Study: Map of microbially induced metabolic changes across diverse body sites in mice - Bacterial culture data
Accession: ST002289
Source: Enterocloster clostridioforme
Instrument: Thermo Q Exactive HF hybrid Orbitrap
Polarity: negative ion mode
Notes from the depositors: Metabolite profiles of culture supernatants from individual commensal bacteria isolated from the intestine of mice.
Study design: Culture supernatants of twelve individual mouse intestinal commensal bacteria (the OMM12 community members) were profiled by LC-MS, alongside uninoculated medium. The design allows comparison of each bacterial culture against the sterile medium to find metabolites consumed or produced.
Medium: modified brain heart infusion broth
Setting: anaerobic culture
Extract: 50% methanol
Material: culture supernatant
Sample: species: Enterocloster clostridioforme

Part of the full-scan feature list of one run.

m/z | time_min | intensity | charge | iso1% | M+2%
510.879 | 6.41 | 2.9e4 | - | - | -
657.886 | 6.41 | 2.4e4 | 1 | 45 | -
367.905 | 6.41 | 2.2e4 | - | - | -
622.841 | 6.41 | 2.0e4 | - | - | -
112.665 | 6.41 | 1.4e4 | - | - | -
113.307 | 6.41 | 1.4e4 | - | - | -
690.876 | 6.41 | 1.3e4 | - | - | -
437.163 | 6.41 | 1.2e4 | - | - | -
182.976 | 6.42 | 4.4e4 | - | - | -
248.887 | 6.42 | 2.3e4 | - | - | -
682.811 | 6.42 | 2.3e4 | - | - | -
316.842 | 6.42 | 1.4e4 | - | - | -
59.971 | 6.42 | 9.7e3 | - | - | -
542.244 | 6.43 | 1.3e4 | - | - | -
412.861 | 6.43 | 1.0e4 | - | - | -
113.009 | 6.44 | 5.3e4 | - | - | -
112.993 | 6.44 | 3.6e4 | - | - | -
224.998 | 6.44 | 2.3e4 | - | - | -
551.281 | 6.44 | 1.3e4 | 1 | 40 | -
348.118 | 6.44 | 1.1e4 | - | - | -
439.918 | 6.44 | 8.9e3 | - | - | -
123.911 | 6.45 | 3.0e4 | - | - | -
229.118 | 6.45 | 1.2e4 | - | - | -
220.964 | 6.45 | 1.2e4 | - | - | -
112.976 | 6.46 | 2.7e4 | - | - | -
417.885 | 6.46 | 1.1e4 | - | - | -
670.039 | 6.46 | 1.1e4 | - | - | -
614.824 | 6.48 | 3.4e4 | - | - | -
568.829 | 6.48 | 2.9e4 | - | - | -
418.879 | 6.48 | 2.8e4 | - | - | -
112.975 | 6.48 | 2.7e4 | - | - | -
704.804 | 6.48 | 1.9e4 | - | - | -
100.933 | 6.48 | 1.7e4 | - | - | -
467.080 | 6.48 | 9.3e3 | - | - | -
306.156 | 6.49 | 1.9e4 | - | - | -
352.161 | 6.49 | 1.7e4 | - | - | -
212.064 | 6.49 | 1.5e4 | - | - | -
460.881 | 6.49 | 1.4e4 | - | - | -
144.077 | 6.49 | 1.4e4 | - | - | -
138.019 | 6.49 | 1.0e4 | - | - | -
